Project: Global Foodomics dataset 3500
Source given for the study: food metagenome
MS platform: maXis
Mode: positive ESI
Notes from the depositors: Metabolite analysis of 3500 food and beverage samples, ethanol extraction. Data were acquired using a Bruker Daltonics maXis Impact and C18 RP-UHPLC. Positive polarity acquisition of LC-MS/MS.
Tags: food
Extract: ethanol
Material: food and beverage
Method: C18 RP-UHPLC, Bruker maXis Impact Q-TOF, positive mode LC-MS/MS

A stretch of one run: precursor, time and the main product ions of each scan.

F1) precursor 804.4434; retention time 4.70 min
751.374 : 28; 701.421 : 23; 690.871 : 30; 690.369 : 37; 634.328 : 22; 633.826 : 29; 583.323 : 41; 517.284 : 19; 516.281 : 64; 496.313 : 45; 488.286 : 32; 455.265 : 27; 453.245 : 35; 397.243 : 47; 395.265 : 19; 342.180 : 26; 340.161 : 100; 331.161 : 23; 325.223 : 19; 298.176 : 38; 296.196 : 40; 245.128 : 20; 230.113 : 43; 229.153 : 56; 227.102 : 40; 226.154 : 53; 226.118 : 39; 199.107 : 33; 197.128 : 36; 183.149 : 21; 169.132 : 22; 129.101 : 30; 120.080 : 20; 116.070 : 57; 86.096 : 51; 70.065 : 24

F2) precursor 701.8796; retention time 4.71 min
670.274 : 20; 630.870 : 20; 630.372 : 26; 573.830 : 11; 525.301 : 16; 468.760 : 13; 438.234 : 18; 401.239 : 11; 397.164 : 10; 364.233 : 25; 330.165 : 22; 324.158 : 11; 323.170 : 30; 312.155 : 14; 310.210 : 13; 295.177 : 11; 269.106 : 10; 266.124 : 21; 251.150 : 33; 227.102 : 24; 226.118 : 30; 215.138 : 24; 212.141 : 19; 211.143 : 48; 187.143 : 30; 183.149 : 60; 159.091 : 28; 155.091 : 12; 129.101 : 14; 116.069 : 100; 115.085 : 12; 110.070 : 43; 101.070 : 18; 86.096 : 28; 84.044 : 13; 70.065 : 31

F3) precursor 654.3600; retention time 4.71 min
648.354 : 11; 647.351 : 32; 630.326 : 6; 481.756 : 5; 473.240 : 4; 446.239 : 11; 421.255 : 7; 417.249 : 6; 347.214 : 6; 346.212 : 32; 326.171 : 13; 324.177 : 7; 318.180 : 5; 305.161 : 6; 298.176 : 5; 248.146 : 14; 247.143 : 96; 245.128 : 18; 227.102 : 22; 226.154 : 9; 220.151 : 15; 219.148 : 100; 217.133 : 23; 199.143 : 5; 199.107 : 7; 197.128 : 4; 175.118 : 10; 171.113 : 5; 169.096 : 7; 141.101 : 6; 136.075 : 4; 129.101 : 11; 120.080 : 59; 86.095 : 5; 72.080 : 4; 70.065 : 7

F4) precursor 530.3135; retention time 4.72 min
445.193 : 5; 376.195 : 5; 364.233 : 16; 330.166 : 5; 326.205 : 6; 316.150 : 7; 312.155 : 6; 310.211 : 8; 252.151 : 5; 251.150 : 28; 240.134 : 10; 234.123 : 7; 229.153 : 10; 223.154 : 12; 217.081 : 16; 216.141 : 5; 215.137 : 36; 211.143 : 24; 197.127 : 22; 188.146 : 11; 187.144 : 100; 187.107 : 8; 184.152 : 7; 183.148 : 42; 169.133 : 10; 166.060 : 7; 152.106 : 14; 142.122 : 19; 129.101 : 15; 116.070 : 54; 110.070 : 23; 101.070 : 5; 87.099 : 5; 86.096 : 51; 84.080 : 5; 70.064 : 16

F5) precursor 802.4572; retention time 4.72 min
751.375 : 32; 690.868 : 32; 690.368 : 35; 633.827 : 33; 583.325 : 53; 516.281 : 60; 496.312 : 44; 488.286 : 33; 471.329 : 26; 455.265 : 33; 453.245 : 32; 397.244 : 55; 395.263 : 24; 342.182 : 36; 340.161 : 100; 331.159 : 29; 314.171 : 40; 298.175 : 67; 296.196 : 63; 245.126 : 27; 230.113 : 63; 229.154 : 54; 227.102 : 58; 226.154 : 100; 226.118 : 44; 217.118 : 93; 211.143 : 34; 199.107 : 43; 197.127 : 55; 183.148 : 48; 169.132 : 38; 129.101 : 43; 120.080 : 34; 116.070 : 68; 86.096 : 77; 70.065 : 34

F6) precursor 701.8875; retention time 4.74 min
678.906 : 16; 670.283 : 25; 630.882 : 21; 630.378 : 36; 525.310 : 20; 468.765 : 15; 438.240 : 26; 397.168 : 17; 364.240 : 31; 330.170 : 27; 323.174 : 38; 312.158 : 16; 310.215 : 22; 295.180 : 14; 266.127 : 20; 251.153 : 49; 227.104 : 39; 226.156 : 16; 226.120 : 37; 215.141 : 36; 212.142 : 30; 211.146 : 58; 197.129 : 21; 187.145 : 43; 183.151 : 64; 169.135 : 15; 159.092 : 39; 142.124 : 15; 129.103 : 32; 116.071 : 100; 115.086 : 16; 110.072 : 54; 101.071 : 22; 86.097 : 38; 84.045 : 15; 70.066 : 40

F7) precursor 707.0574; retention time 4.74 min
670.287 : 14; 575.382 : 14; 574.378 : 27; 438.239 : 24; 421.287 : 10; 376.202 : 11; 365.242 : 18; 364.237 : 82; 341.188 : 12; 336.220 : 14; 324.165 : 8; 323.174 : 23; 308.198 : 7; 266.128 : 7; 252.155 : 13; 251.152 : 100; 234.124 : 19; 227.104 : 25; 226.158 : 12; 226.121 : 22; 223.156 : 17; 217.135 : 8; 212.142 : 13; 211.146 : 27; 197.127 : 10; 195.114 : 7; 183.150 : 21; 166.063 : 17; 159.092 : 18; 129.103 : 19; 116.071 : 50; 110.072 : 24; 101.072 : 11; 86.097 : 11; 84.044 : 9; 70.066 : 16

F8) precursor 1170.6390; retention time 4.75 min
1170.637 : 100; 1073.579 : 3; 1072.567 : 4; 1071.570 : 5; 1022.589 : 6; 1021.585 : 8; 1005.555 : 3; 974.512 : 3; 736.387 : 3; 735.376 : 4; 684.405 : 6; 683.405 : 25; 682.400 : 58; 654.407 : 7; 617.301 : 7; 599.289 : 3; 585.343 : 3; 584.331 : 5; 583.331 : 18; 571.367 : 3; 555.341 : 5; 554.340 : 7; 491.257 : 4; 490.246 : 3; 489.242 : 12; 486.275 : 4; 455.271 : 9; 441.254 : 4; 342.189 : 5; 296.200 : 3; 294.183 : 3; 263.144 : 3; 245.130 : 3; 227.105 : 4; 197.131 : 9; 169.135 : 5

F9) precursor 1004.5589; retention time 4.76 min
1004.558 : 64; 840.479 : 9; 839.476 : 17; 807.421 : 13; 806.418 : 26; 740.407 : 9; 737.385 : 9; 736.383 : 38; 735.380 : 84; 641.337 : 6; 638.326 : 6; 571.301 : 7; 570.299 : 19; 542.297 : 5; 515.311 : 4; 514.308 : 14; 493.261 : 5; 492.259 : 28; 491.256 : 100; 486.313 : 8; 473.244 : 7; 472.233 : 5; 471.229 : 17; 367.238 : 7; 327.177 : 6; 326.174 : 37; 316.169 : 8; 296.163 : 5; 270.184 : 7; 265.157 : 7; 245.131 : 14; 227.105 : 30; 217.135 : 12; 199.146 : 6; 199.109 : 5; 169.098 : 4

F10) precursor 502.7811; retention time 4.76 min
491.256 : 6; 486.313 : 6; 472.232 : 8; 471.229 : 21; 443.234 : 6; 374.175 : 10; 367.237 : 10; 342.185 : 5; 327.178 : 5; 326.174 : 29; 316.168 : 15; 298.175 : 9; 296.163 : 8; 288.174 : 6; 270.183 : 14; 265.157 : 12; 246.133 : 9; 245.131 : 56; 228.107 : 11; 227.104 : 88; 218.139 : 11; 217.135 : 73; 201.124 : 7; 200.149 : 6; 199.146 : 42; 199.109 : 40; 172.154 : 7; 171.150 : 54; 169.099 : 31; 167.091 : 7; 166.087 : 62; 141.103 : 14; 121.085 : 9; 120.081 : 100; 72.081 : 21; 70.066 : 16

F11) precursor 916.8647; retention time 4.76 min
916.867 : 25; 838.514 : 26; 820.500 : 18; 739.443 : 15; 702.430 : 16; 701.430 : 47; 664.877 : 15; 664.374 : 23; 584.335 : 18; 583.332 : 47; 455.271 : 19; 445.252 : 20; 444.250 : 78; 426.241 : 25; 397.250 : 18; 395.269 : 49; 377.209 : 20; 367.274 : 17; 343.199 : 25; 342.187 : 18; 340.190 : 16; 331.165 : 18; 325.190 : 52; 297.202 : 20; 296.200 : 100; 230.116 : 52; 227.105 : 30; 226.157 : 40; 215.141 : 18; 213.089 : 16; 212.105 : 25; 197.130 : 79; 169.135 : 36; 129.103 : 24; 101.072 : 28; 86.097 : 19

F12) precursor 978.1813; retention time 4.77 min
874.466 : 13; 873.466 : 13; 815.923 : 13; 772.409 : 17; 771.906 : 16; 728.408 : 25; 727.406 : 81; 673.346 : 14; 667.339 : 23; 666.838 : 34; 622.361 : 21; 509.279 : 26; 492.267 : 19; 491.266 : 61; 481.284 : 16; 463.272 : 14; 411.223 : 20; 410.209 : 46; 393.199 : 22; 392.197 : 100; 358.176 : 23; 341.222 : 23; 324.178 : 15; 323.174 : 78; 313.153 : 13; 298.179 : 41; 295.143 : 23; 280.167 : 16; 226.120 : 27; 219.136 : 45; 213.161 : 23; 212.143 : 15; 185.166 : 31; 183.151 : 22; 101.071 : 13; 86.097 : 18

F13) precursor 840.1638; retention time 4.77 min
838.511 : 14; 583.332 : 30; 549.828 : 13; 514.294 : 13; 471.333 : 39; 455.271 : 17; 444.249 : 32; 426.239 : 15; 395.269 : 22; 364.239 : 59; 343.200 : 13; 342.186 : 16; 325.190 : 29; 323.175 : 17; 314.174 : 26; 304.153 : 25; 298.179 : 23; 297.203 : 12; 296.199 : 50; 251.153 : 67; 230.115 : 27; 227.105 : 19; 226.158 : 27; 223.157 : 12; 218.124 : 12; 217.120 : 100; 212.105 : 12; 211.145 : 16; 197.130 : 49; 185.094 : 12; 183.151 : 19; 169.134 : 19; 129.103 : 13; 101.072 : 18; 86.097 : 16; 70.066 : 19

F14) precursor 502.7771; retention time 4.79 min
491.251 : 5; 486.310 : 6; 472.228 : 7; 471.225 : 21; 443.230 : 5; 374.172 : 10; 367.235 : 10; 342.182 : 6; 327.173 : 6; 326.171 : 27; 316.167 : 14; 298.172 : 7; 296.161 : 10; 288.171 : 7; 270.181 : 15; 265.155 : 10; 246.132 : 10; 245.129 : 54; 228.105 : 10; 227.103 : 84; 218.137 : 11; 217.134 : 71; 201.124 : 7; 199.144 : 43; 199.108 : 36; 172.153 : 6; 171.149 : 52; 169.134 : 5; 169.097 : 27; 167.089 : 6; 166.086 : 59; 141.102 : 13; 121.084 : 10; 120.080 : 100; 72.081 : 19; 70.065 : 14

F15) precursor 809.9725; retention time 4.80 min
809.974 : 44; 801.966 : 20; 801.468 : 56; 800.968 : 41; 681.922 : 42; 681.419 : 60; 618.334 : 27; 567.316 : 24; 519.264 : 34; 483.749 : 21; 437.206 : 37; 409.211 : 26; 355.162 : 19; 342.239 : 53; 338.138 : 32; 310.213 : 24; 279.133 : 29; 258.109 : 61; 245.186 : 23; 241.082 : 18; 240.098 : 37; 230.115 : 67; 226.156 : 23; 213.088 : 19; 212.104 : 35; 211.144 : 40; 199.144 : 20; 197.129 : 74; 195.077 : 20; 183.148 : 39; 171.148 : 34; 169.134 : 100; 129.102 : 44; 120.080 : 23; 86.097 : 24; 70.065 : 21

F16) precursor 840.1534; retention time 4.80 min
584.333 : 14; 583.325 : 30; 541.300 : 15; 514.289 : 15; 471.327 : 23; 455.266 : 17; 444.245 : 17; 395.266 : 16; 365.237 : 15; 364.235 : 58; 342.182 : 19; 325.188 : 13; 323.171 : 20; 314.174 : 41; 304.150 : 23; 298.176 : 25; 296.198 : 31; 251.150 : 69; 245.127 : 20; 230.114 : 18; 227.103 : 24; 226.155 : 41; 217.119 : 100; 216.098 : 16; 211.143 : 20; 199.179 : 15; 199.107 : 15; 197.128 : 32; 183.149 : 23; 169.134 : 19; 136.075 : 15; 129.102 : 25; 120.080 : 18; 101.071 : 22; 86.096 : 20; 70.065 : 25

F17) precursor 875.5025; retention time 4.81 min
875.501 : 7; 870.476 : 7; 836.490 : 8; 777.437 : 7; 776.934 : 11; 776.433 : 14; 728.402 : 15; 727.901 : 45; 727.401 : 83; 726.899 : 100; 584.326 : 7; 583.324 : 22; 541.300 : 9; 486.272 : 7; 455.266 : 11; 358.213 : 6; 342.181 : 10; 340.186 : 6; 298.212 : 9; 296.196 : 7; 263.138 : 26; 245.167 : 6; 245.128 : 12; 244.165 : 55; 227.102 : 8; 226.155 : 24; 217.132 : 9; 200.146 : 6; 199.180 : 8; 199.143 : 46; 197.128 : 12; 171.148 : 22; 169.133 : 11; 129.102 : 13; 120.080 : 6; 70.065 : 8

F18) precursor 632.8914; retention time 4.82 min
584.327 : 26; 583.324 : 100; 555.331 : 13; 518.312 : 10; 517.810 : 12; 503.810 : 11; 489.238 : 18; 486.270 : 13; 472.291 : 21; 461.771 : 18; 461.268 : 35; 455.265 : 39; 447.270 : 10; 427.271 : 16; 404.726 : 11; 398.744 : 16; 376.218 : 12; 358.211 : 11; 342.181 : 34; 340.188 : 13; 292.165 : 10; 263.142 : 27; 245.128 : 18; 231.170 : 34; 227.101 : 57; 217.133 : 15; 211.144 : 19; 199.143 : 18; 199.107 : 31; 183.148 : 25; 171.148 : 36; 150.058 : 39; 133.031 : 14; 120.080 : 11; 86.096 : 43; 70.065 : 17

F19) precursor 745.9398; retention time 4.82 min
745.939 : 39; 742.450 : 15; 711.391 : 15; 478.265 : 24; 441.307 : 37; 439.255 : 23; 421.245 : 23; 393.248 : 36; 343.242 : 17; 342.238 : 78; 342.181 : 14; 326.171 : 34; 324.227 : 20; 308.159 : 29; 280.165 : 53; 263.139 : 25; 245.127 : 19; 227.102 : 49; 226.154 : 30; 217.133 : 19; 211.144 : 89; 209.091 : 48; 199.180 : 18; 199.107 : 47; 197.127 : 39; 185.164 : 15; 184.151 : 14; 183.149 : 100; 181.097 : 28; 169.133 : 55; 155.080 : 27; 129.102 : 24; 120.079 : 15; 86.096 : 39; 72.081 : 18; 70.065 : 32

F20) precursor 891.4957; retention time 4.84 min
891.495 : 80; 826.451 : 12; 825.948 : 7; 799.480 : 7; 787.395 : 8; 746.435 : 7; 745.935 : 9; 731.376 : 7; 730.372 : 20; 682.416 : 10; 681.915 : 20; 681.414 : 26; 617.289 : 12; 518.220 : 6; 422.172 : 16; 421.169 : 67; 404.143 : 9; 367.232 : 5; 343.239 : 9; 342.236 : 43; 326.169 : 8; 310.210 : 12; 293.130 : 18; 292.127 : 100; 280.162 : 7; 275.101 : 19; 264.132 : 7; 258.106 : 17; 211.142 : 20; 197.127 : 26; 183.147 : 19; 181.095 : 43; 169.132 : 29; 137.077 : 5; 136.074 : 62; 70.064 : 5

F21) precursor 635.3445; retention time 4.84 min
585.326 : 8; 584.323 : 39; 583.320 : 100; 555.325 : 15; 489.235 : 20; 486.268 : 12; 472.288 : 27; 456.266 : 14; 455.263 : 41; 427.268 : 20; 358.209 : 13; 343.181 : 10; 342.179 : 38; 340.184 : 15; 292.164 : 12; 263.140 : 30; 245.127 : 21; 229.152 : 8; 228.104 : 9; 227.100 : 73; 217.132 : 17; 209.090 : 8; 199.142 : 22; 199.106 : 35; 197.125 : 7; 195.111 : 11; 183.147 : 7; 171.148 : 45; 150.057 : 49; 136.074 : 7; 133.030 : 13; 120.080 : 17; 104.051 : 10; 86.095 : 40; 72.079 : 9; 70.065 : 15

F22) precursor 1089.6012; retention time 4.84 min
1089.600 : 50; 924.523 : 12; 924.023 : 11; 870.469 : 10; 727.897 : 9; 727.402 : 25; 726.895 : 26; 726.419 : 39; 725.415 : 100; 708.405 : 23; 707.404 : 42; 697.420 : 8; 627.350 : 14; 626.347 : 43; 624.366 : 8; 609.333 : 8; 608.337 : 20; 583.321 : 12; 529.295 : 7; 527.279 : 20; 509.270 : 7; 496.309 : 22; 430.227 : 12; 397.242 : 20; 396.263 : 7; 395.263 : 37; 385.206 : 7; 367.268 : 8; 331.159 : 38; 298.174 : 14; 297.198 : 9; 296.195 : 52; 244.164 : 23; 230.112 : 34; 197.127 : 23; 169.132 : 10

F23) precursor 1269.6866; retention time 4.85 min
1269.684 : 100; 1121.637 : 6; 1120.638 : 9; 1074.556 : 7; 1073.555 : 20; 1072.551 : 60; 1071.549 : 90; 922.503 : 7; 809.413 : 4; 783.460 : 9; 782.461 : 31; 781.456 : 74; 753.460 : 3; 730.377 : 3; 683.399 : 3; 682.388 : 6; 654.399 : 4; 653.397 : 10; 618.296 : 5; 617.291 : 12; 599.282 : 4; 585.323 : 4; 584.322 : 13; 583.321 : 49; 555.328 : 4; 490.239 : 3; 489.233 : 16; 472.287 : 5; 456.267 : 3; 455.261 : 14; 343.183 : 3; 342.178 : 10; 296.193 : 3; 227.101 : 3; 199.143 : 4

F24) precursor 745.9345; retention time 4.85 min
583.322 : 35; 541.295 : 32; 523.285 : 19; 455.263 : 21; 437.200 : 22; 409.206 : 25; 342.237 : 29; 342.179 : 29; 340.186 : 19; 338.130 : 25; 326.168 : 32; 312.190 : 20; 296.193 : 22; 294.178 : 21; 280.163 : 29; 263.137 : 74; 245.128 : 35; 229.152 : 58; 227.172 : 20; 227.101 : 80; 226.152 : 65; 217.132 : 30; 215.136 : 25; 211.142 : 52; 209.089 : 26; 199.178 : 31; 199.105 : 54; 197.127 : 55; 183.147 : 66; 181.095 : 21; 169.132 : 100; 136.074 : 24; 129.100 : 47; 120.080 : 26; 86.095 : 52; 70.064 : 56

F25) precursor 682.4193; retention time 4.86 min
624.383 : 9; 623.880 : 9; 622.397 : 9; 567.840 : 21; 567.340 : 28; 553.341 : 13; 518.306 : 9; 517.805 : 13; 511.800 : 10; 511.299 : 31; 510.797 : 51; 496.801 : 9; 462.271 : 16; 461.766 : 12; 461.264 : 25; 448.273 : 10; 447.266 : 12; 441.301 : 24; 405.224 : 15; 404.722 : 31; 376.212 : 10; 324.225 : 16; 270.177 : 12; 232.170 : 13; 231.167 : 79; 213.157 : 42; 211.141 : 39; 197.125 : 8; 186.165 : 12; 185.162 : 100; 183.146 : 45; 169.132 : 12; 155.079 : 10; 86.095 : 55; 72.080 : 12; 70.064 : 21

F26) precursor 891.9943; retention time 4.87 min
891.992 : 72; 826.446 : 9; 799.477 : 7; 787.388 : 8; 746.432 : 7; 745.931 : 8; 731.372 : 8; 730.368 : 19; 682.414 : 8; 681.914 : 19; 681.410 : 23; 617.287 : 13; 583.319 : 7; 518.219 : 7; 422.170 : 16; 421.167 : 63; 404.140 : 9; 343.238 : 9; 342.235 : 47; 326.168 : 10; 310.209 : 12; 293.128 : 15; 292.126 : 100; 280.161 : 8; 275.099 : 20; 264.132 : 10; 263.136 : 7; 258.105 : 16; 227.100 : 10; 226.152 : 9; 211.141 : 21; 197.126 : 30; 183.147 : 20; 181.094 : 42; 169.131 : 36; 136.073 : 63

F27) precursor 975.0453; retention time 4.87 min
975.044 : 49; 870.466 : 7; 728.395 : 7; 727.895 : 18; 727.393 : 34; 726.892 : 42; 584.319 : 5; 583.318 : 11; 498.314 : 5; 497.311 : 27; 496.307 : 95; 479.298 : 4; 478.298 : 14; 469.315 : 5; 468.313 : 20; 455.260 : 4; 399.245 : 4; 398.243 : 23; 397.240 : 100; 395.261 : 11; 379.228 : 6; 370.247 : 4; 369.245 : 15; 299.175 : 9; 298.173 : 53; 297.196 : 4; 296.194 : 20; 280.163 : 6; 244.162 : 23; 227.101 : 4; 226.152 : 4; 199.140 : 4; 199.105 : 14; 197.126 : 14; 171.110 : 6; 169.131 : 6

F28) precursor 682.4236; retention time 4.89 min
624.386 : 12; 622.396 : 10; 567.845 : 18; 567.340 : 30; 553.345 : 13; 517.810 : 12; 511.801 : 11; 511.302 : 40; 510.799 : 56; 496.806 : 17; 462.772 : 11; 462.277 : 18; 461.768 : 14; 461.266 : 26; 448.278 : 13; 441.306 : 22; 405.226 : 13; 404.724 : 31; 376.215 : 12; 324.227 : 17; 270.180 : 11; 232.172 : 10; 231.169 : 76; 226.153 : 15; 213.158 : 41; 211.143 : 33; 197.126 : 15; 186.166 : 16; 185.163 : 100; 183.148 : 48; 169.131 : 15; 136.073 : 17; 129.102 : 22; 86.095 : 71; 72.081 : 11; 70.065 : 25

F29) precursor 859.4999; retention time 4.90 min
859.500 : 84; 851.499 : 30; 850.996 : 45; 850.495 : 39; 731.953 : 17; 731.449 : 46; 730.948 : 46; 624.333 : 18; 616.371 : 20; 615.868 : 26; 567.311 : 27; 559.326 : 20; 550.288 : 17; 454.229 : 21; 441.305 : 45; 437.202 : 41; 436.218 : 15; 409.207 : 26; 355.159 : 23; 338.133 : 28; 324.227 : 20; 310.211 : 26; 258.107 : 71; 241.082 : 20; 240.097 : 43; 231.168 : 43; 230.112 : 76; 226.153 : 25; 213.086 : 19; 212.101 : 40; 211.143 : 43; 197.127 : 71; 183.148 : 38; 169.132 : 100; 86.096 : 22; 70.064 : 21

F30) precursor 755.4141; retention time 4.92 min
738.441 : 12; 737.940 : 23; 737.439 : 28; 671.280 : 10; 670.277 : 23; 632.871 : 10; 632.369 : 16; 576.330 : 9; 575.828 : 13; 438.236 : 28; 397.166 : 11; 324.159 : 14; 323.171 : 41; 310.212 : 36; 295.177 : 13; 266.125 : 19; 251.149 : 9; 227.103 : 26; 226.118 : 31; 215.139 : 56; 212.141 : 19; 211.144 : 38; 198.126 : 9; 197.128 : 28; 187.144 : 57; 183.149 : 43; 159.091 : 24; 142.122 : 11; 129.102 : 11; 116.070 : 100; 115.086 : 12; 110.071 : 33; 101.071 : 15; 86.096 : 34; 84.044 : 9; 70.065 : 24
